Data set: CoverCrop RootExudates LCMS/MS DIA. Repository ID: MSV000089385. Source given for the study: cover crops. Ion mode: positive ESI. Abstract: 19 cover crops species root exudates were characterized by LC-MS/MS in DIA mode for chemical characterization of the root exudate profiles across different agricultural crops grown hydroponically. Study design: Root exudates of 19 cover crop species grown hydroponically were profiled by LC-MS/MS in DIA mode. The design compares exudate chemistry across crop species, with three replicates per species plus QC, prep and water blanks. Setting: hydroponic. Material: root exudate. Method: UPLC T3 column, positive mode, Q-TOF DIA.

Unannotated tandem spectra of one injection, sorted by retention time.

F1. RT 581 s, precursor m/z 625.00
537.341 100
538.344 28
493.314 16
581.366 11
454.282 8
553.314 7
133.086 5
515.358 5
432.269 5
297.185 4
539.347 4
494.318 4
582.370 4
454.784 4
427.209 4
476.295 3
277.216 3
403.233 3

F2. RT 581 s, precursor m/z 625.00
537.340 100
538.343 27
581.366 21
582.370 7
454.282 6
553.313 6
493.314 4
539.348 4
133.086 4
476.295 4
515.358 4
297.185 3

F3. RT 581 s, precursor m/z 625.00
537.340 100
581.366 29
538.343 27
582.370 8
476.295 6
553.314 5
454.283 5
133.086 5
539.347 5
597.340 4
515.358 4
297.185 3
277.217 3

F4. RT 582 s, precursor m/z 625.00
537.340 100
581.366 76
538.343 28
582.369 24
597.340 9
383.204 8
476.296 8
133.086 7
559.384 6
498.309 5
576.411 5
277.217 5
539.346 5
297.185 4
583.375 4
454.282 4
553.314 4
476.798 4
312.363 4
177.113 3
515.358 3
89.060 3

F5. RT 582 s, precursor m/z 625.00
581.367 100
537.340 51
582.370 31
383.205 15
538.345 14
597.340 10
559.385 6
133.086 6
498.308 6
583.374 6
476.295 6
576.411 5
277.217 5
297.185 4
384.208 3
598.343 3

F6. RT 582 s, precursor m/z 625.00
581.366 100
582.370 30
383.205 15
537.340 10
597.340 8
583.373 5
559.385 5
133.086 5
498.309 5
576.411 4
277.217 4
327.142 4

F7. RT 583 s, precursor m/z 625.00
581.367 100
582.370 31
383.205 30
597.340 6
327.142 6
384.209 6
583.371 5
133.086 5
277.217 4
559.385 4
620.437 4
498.309 4
537.340 4
520.322 3
576.411 3

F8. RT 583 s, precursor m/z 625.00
581.366 100
383.204 75
582.369 32
384.207 14
327.142 12
620.436 7
133.086 7
597.340 6
603.411 5
277.217 5
583.374 5
520.322 4
559.384 4
267.121 3
177.113 3
576.411 3
498.309 3

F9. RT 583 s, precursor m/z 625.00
383.204 100
581.366 45
384.208 18
582.370 14
327.142 11
620.437 6
133.086 4
603.410 4
267.121 4
277.217 4

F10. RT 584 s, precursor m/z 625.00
383.204 100
384.208 19
327.142 10
581.366 7
267.121 4
620.437 3

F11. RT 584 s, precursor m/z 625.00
383.204 100
384.208 18
327.142 8
267.121 4

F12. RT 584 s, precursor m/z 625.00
383.204 100
384.208 18
327.142 8
267.121 4

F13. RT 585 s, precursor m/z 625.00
383.204 100
384.208 18
327.142 7
267.121 3

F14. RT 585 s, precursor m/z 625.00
383.204 100
384.208 18
327.142 6
267.121 3

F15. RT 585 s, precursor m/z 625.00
383.205 100
384.208 19
327.142 5

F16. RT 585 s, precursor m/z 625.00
383.205 100
384.208 18
327.142 5
133.086 3

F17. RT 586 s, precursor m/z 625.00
383.204 100
384.208 17
133.087 5
327.142 4
228.233 4
277.217 3

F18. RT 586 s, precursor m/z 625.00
383.205 100
133.086 27
384.208 21
277.217 18
228.233 17
177.113 16
89.060 10
327.142 9
608.374 8
321.243 7
221.139 6
175.097 6
131.071 5
387.222 5
412.244 5
233.190 5
608.877 4

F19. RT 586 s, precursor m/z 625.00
383.204 100
133.086 52
277.217 32
177.112 30
228.233 24
89.060 19
412.243 19
384.208 18
321.243 14
434.257 13
221.138 11
211.115 11
175.097 11
387.222 10
131.071 10
265.164 9
608.373 9

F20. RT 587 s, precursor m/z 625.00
133.086 100
383.205 91
434.257 60
277.217 60
177.113 59
412.243 53
89.060 38
228.233 28
283.170 27
434.757 27
321.242 26
211.114 26
221.138 24
412.745 22

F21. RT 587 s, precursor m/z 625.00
434.256 100
133.087 81
412.243 60
283.170 53
383.205 51
434.758 46
177.113 46
277.217 45
456.269 39
89.060 32
211.114 28
412.744 26
265.162 25
399.179 23
409.235 21
321.243 20
221.138 20
456.772 19
175.097 19

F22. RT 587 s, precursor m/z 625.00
434.256 100
283.170 61
456.269 60
133.087 46
434.757 45
412.243 39
456.771 29
383.204 27
177.112 26
277.217 23
265.161 23
399.179 19
89.060 18
211.113 17
515.269 17
412.745 17
478.283 15
435.259 13

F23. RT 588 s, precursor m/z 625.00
434.257 100
456.269 91
283.170 78
434.758 47
456.771 45
133.087 36
478.282 31
265.160 26
412.243 25
383.205 23
177.113 21
399.179 21
515.265 20
277.217 18
211.113 16
89.060 16
284.174 15
478.785 15
227.107 15
457.273 14
435.259 13
431.248 12

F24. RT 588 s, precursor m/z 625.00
456.269 100
434.256 71
283.170 70
478.283 52
456.771 50
434.758 32
478.784 26
133.086 25
265.160 22
515.264 19
399.179 18
383.205 18
457.273 15
284.174 14
177.113 13
227.107 13
500.295 12
412.243 11
89.060 11
211.113 11
537.341 11
277.217 11
569.314 10
189.090 10
435.260 9

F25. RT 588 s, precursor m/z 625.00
456.270 100
478.283 77
283.170 62
456.771 50
434.257 47
478.785 39
500.296 26
434.758 21
133.087 20
265.160 19
399.180 18
515.263 18
383.205 17
457.274 16
500.797 13
479.287 13
537.341 12
227.107 12
284.174 12
177.113 11
211.113 11
569.316 10
613.342 9
89.060 9
277.217 9
189.091 9
453.262 8

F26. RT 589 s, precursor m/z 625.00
478.283 100
456.270 89
478.785 50
500.296 48
283.170 47
456.771 41
434.257 28
500.798 25
515.263 18
133.087 18
399.179 17
383.205 17
479.287 16
457.274 15
265.160 14
522.309 14
581.363 13
434.758 13
537.340 12
569.315 11
177.113 10
371.163 10
501.299 10
613.341 10
211.113 9
284.174 9
227.108 9
525.289 8

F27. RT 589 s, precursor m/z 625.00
478.282 100
500.296 73
456.269 61
478.785 49
500.797 38
283.170 31
522.309 29
456.771 29
515.262 22
581.364 20
383.205 18
479.286 17
133.087 16
522.810 16
399.179 15
457.275 14
501.299 14
434.256 14
371.163 12
613.341 12
265.161 10
537.340 10
569.315 10
211.113 10
623.304 9
201.047 9
177.113 9
279.093 9

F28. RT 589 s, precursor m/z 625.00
500.295 100
478.282 96
522.309 59
500.797 51
478.784 44
456.269 42
515.262 41
581.364 32
522.810 31
383.204 22
133.086 20
283.168 20
456.771 20
544.321 18
371.164 18
457.276 18
411.093 17
501.296 16
479.285 16
399.179 15
211.113 15
279.094 14
201.047 13
623.307 13
427.210 12
613.340 12
516.266 11
523.311 11

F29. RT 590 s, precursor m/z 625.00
500.296 100
522.309 77
478.283 64
515.262 62
500.797 50
522.810 39
581.364 38
544.322 37
411.094 36
478.784 30
457.277 26
383.204 25
456.269 23
371.163 21
133.087 19
544.823 19
211.112 18
516.266 18
501.298 16
279.094 15
427.210 15
412.095 14
523.311 14
623.305 14
201.047 14
566.335 13
399.180 13
479.285 12

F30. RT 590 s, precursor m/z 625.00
515.262 100
522.309 97
500.296 83
411.094 66
544.322 60
522.811 48
581.365 44
457.278 43
478.283 42
500.797 41
544.823 34
383.205 34
566.337 32
211.113 30
516.265 28
172.171 28
371.164 28
412.096 24
201.047 24
133.087 22
279.094 22
427.209 21
478.785 21
523.312 20
501.299 17
566.837 17
623.307 17
521.324 17

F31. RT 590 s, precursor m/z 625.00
515.262 100
411.094 79
172.170 65
522.309 62
544.321 55
566.338 42
500.296 41
457.278 40
211.112 36
319.168 32
383.204 31
522.809 31
581.366 30
544.823 30
371.164 29
412.095 26
516.267 26
201.047 24
565.348 23
521.321 22
279.095 22
566.835 21
254.249 20
427.211 20
500.797 20
588.348 19
133.086 19
413.094 18

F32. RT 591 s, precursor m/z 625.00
172.170 100
515.262 73
411.094 67
319.167 48
211.112 39
566.338 37
544.321 36
522.311 35
565.347 33
254.248 31
457.278 29
371.163 28
412.095 24
383.205 23
521.321 22
201.047 22
581.364 22
279.094 21
516.265 20
588.347 20
259.116 19
415.210 19
500.297 18
427.211 18
133.087 18
544.822 17
215.090 17
566.836 17

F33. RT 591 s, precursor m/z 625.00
172.170 100
319.167 52
411.094 42
515.262 39
565.347 31
254.248 30
211.112 26
566.339 26
415.209 21
371.163 20
383.205 18
201.047 17
469.352 17
259.116 17
279.094 17
521.321 17
610.365 16
588.347 15
522.312 15
544.320 15
457.277 15
412.094 14
581.362 13
173.173 12
133.087 12
215.090 11
320.171 11
615.371 11

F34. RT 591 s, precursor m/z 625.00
172.170 100
319.167 63
515.261 37
411.094 37
254.248 34
565.348 34
211.112 24
371.163 22
415.210 22
469.352 21
566.341 19
610.365 19
259.116 17
383.204 17
201.047 17
279.093 16
521.323 14
320.171 13
609.373 13
615.371 12
623.312 12
133.087 12
588.348 12
412.094 12
380.258 11
427.210 10
497.274 10
173.173 10

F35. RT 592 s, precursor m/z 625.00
172.170 100
319.167 73
515.262 42
411.094 34
565.348 33
609.373 32
254.249 31
371.162 29
279.095 26
211.112 25
380.259 25
610.368 23
201.047 22
415.209 22
469.352 22
501.305 21
383.204 19
623.310 19
259.115 18
320.172 15
566.342 15
615.370 14
84.960 13
589.316 13
497.274 13
303.142 13
133.086 13
470.196 13

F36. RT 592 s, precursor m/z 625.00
172.170 100
319.168 88
609.375 73
515.262 55
380.259 54
501.303 52
371.163 47
279.095 39
355.246 37
411.094 35
211.112 35
201.047 34
254.249 33
610.372 32
565.349 29
623.309 29
589.314 28
383.205 28
470.196 27
475.304 23
469.351 23
303.142 23
283.169 23
319.223 23
365.148 22
133.087 21
84.961 21
227.201 21

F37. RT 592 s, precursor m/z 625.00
609.375 100
501.302 89
515.263 77
355.246 74
380.259 74
319.168 73
371.164 68
172.170 63
211.112 52
201.047 46
538.426 45
279.094 45
610.374 44
589.316 42
133.088 37
470.194 37
623.312 36
383.204 36
475.305 34
303.142 33
283.170 33
347.169 32
227.201 31
319.224 28
365.147 27
84.960 27
281.191 25
411.094 25

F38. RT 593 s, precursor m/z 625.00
355.246 100
609.374 93
501.302 83
538.427 82
380.259 73
371.163 70
515.263 64
211.113 51
201.046 50
279.094 48
589.315 39
319.168 39
475.305 35
227.201 34
610.375 34
623.314 32
383.205 31
303.141 30
470.193 29
133.086 29
539.430 29
84.960 27
319.225 27
281.190 27
365.146 27
347.169 25
283.169 25
172.170 25

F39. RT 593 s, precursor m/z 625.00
355.246 100
538.426 94
371.163 72
609.374 65
501.303 59
211.112 58
201.047 58
279.094 55
516.442 55
380.260 52
515.263 46
133.086 34
227.201 34
475.304 34
539.429 33
365.147 32
281.191 30
383.205 29
498.430 29
589.315 29
98.962 27
84.960 26
537.339 25
319.225 25
623.315 24
303.142 23

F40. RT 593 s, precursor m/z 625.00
538.426 100
355.245 100
371.163 91
516.441 91
211.112 90
279.094 57
498.431 55
201.046 51
501.304 51
609.372 50
133.087 48
380.258 46
227.201 44
475.304 42
545.329 39
383.205 37
539.429 36
515.262 36
365.146 35
281.190 35
84.960 32
497.317 31
319.225 30
537.340 30
453.293 28
98.962 28
519.333 27

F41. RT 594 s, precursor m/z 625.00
211.113 100
371.163 95
516.442 94
538.426 73
201.047 69
279.093 66
355.246 65
498.431 64
545.327 58
133.087 51
475.306 49
227.201 47
281.190 45
319.223 39
537.339 39
365.146 37
519.331 36
497.273 36
189.017 34
501.303 34
380.258 34
383.204 33
497.319 33
98.962 32
517.445 32
476.334 32
84.960 32

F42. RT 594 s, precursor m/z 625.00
211.112 100
371.163 87
545.326 80
516.442 61
279.094 57
201.047 54
227.201 47
399.272 46
133.086 45
475.305 45
281.190 40
319.224 38
498.433 37
519.332 37
497.318 36
335.200 35
453.294 33
84.960 33
365.146 32
476.335 32
538.425 32
581.364 31
98.962 31
383.205 29
537.337 29
409.266 28

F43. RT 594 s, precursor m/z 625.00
211.112 100
399.272 87
371.163 75
545.329 57
201.047 54
279.094 50
133.087 47
475.305 46
227.200 42
319.224 39
519.330 34
497.319 34
335.199 32
281.190 32
516.442 30
409.267 29
365.146 28
581.363 28
84.960 28
453.292 27
476.333 27
98.962 26
327.251 26
503.355 25
383.202 25
117.092 25
545.282 24

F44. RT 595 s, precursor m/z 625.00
399.273 100
211.112 82
371.164 44
279.094 33
201.047 32
133.087 31
475.304 30
227.201 29
545.332 26
327.251 25
497.319 23
589.318 23
319.224 22
519.331 22
400.277 20
335.198 20
453.292 19
409.267 19
545.285 19
84.960 18
581.366 18
365.147 18
281.190 18
383.204 17
541.344 17
563.361 17
520.338 17
98.962 17

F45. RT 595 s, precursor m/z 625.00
211.112 100
399.272 90
371.162 25
196.089 24
327.250 24
589.313 23
227.201 21
133.087 21
545.294 21
279.094 20
201.047 20
475.306 18
400.274 18
519.332 16
319.224 15
409.266 15
497.317 15
212.115 14
324.326 13
563.358 12
153.069 12
281.190 12
84.960 11
365.146 11
581.364 11
541.344 10
545.335 10
117.091 10

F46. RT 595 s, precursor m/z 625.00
211.112 100
399.272 42
196.089 32
212.116 16
153.070 15
327.251 13
589.315 13
168.093 11
152.062 11
324.326 10
371.163 10
133.088 9
400.275 9
201.047 8
227.201 8
279.095 8
475.305 8
519.331 7
319.225 7
167.086 6
497.317 6
563.360 6
193.101 6
409.266 6
541.345 6
117.091 5
105.071 5
545.292 5

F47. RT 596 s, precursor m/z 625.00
211.112 100
196.089 33
399.272 17
212.116 16
153.070 16
168.093 13
152.062 10
589.320 8
324.326 7
327.251 6
193.102 6
167.085 6
197.092 5
371.163 5
165.070 5
133.087 4
195.081 4
181.065 4
178.077 4
227.201 4
201.047 4
400.276 4
155.086 4
151.055 3
211.260 3
279.094 3
409.266 3
105.070 3

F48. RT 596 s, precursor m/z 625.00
211.113 100
196.089 40
153.070 20
212.116 19
168.093 15
152.062 12
167.086 8
193.102 7
399.272 7
197.092 6
165.070 5
178.078 5
181.065 5
324.326 5
589.319 5
211.260 4
195.081 4
151.054 4
155.086 4
327.251 3
154.075 3

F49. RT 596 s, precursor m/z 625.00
211.112 100
196.089 50
153.070 25
168.093 19
212.116 16
152.062 15
167.086 10
193.102 10
197.092 8
165.070 6
178.078 6
181.065 6
195.081 5
151.055 5
155.085 4
154.074 4
324.327 4
169.098 3
399.271 3
105.070 3

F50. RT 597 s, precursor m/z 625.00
211.113 100
196.089 41
153.070 21
168.093 16
212.116 13
152.062 12
167.086 8
193.101 8
197.092 6
165.070 5
178.078 5
181.065 5
195.081 4
151.054 4
155.085 4
443.297 3
154.075 3

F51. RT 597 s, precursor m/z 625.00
211.112 100
196.089 34
153.070 17
212.116 15
168.093 13
152.062 10
167.086 7
193.102 6
197.092 5
165.070 4
181.065 4
178.078 4
443.297 4
195.081 4
151.055 3
155.085 3
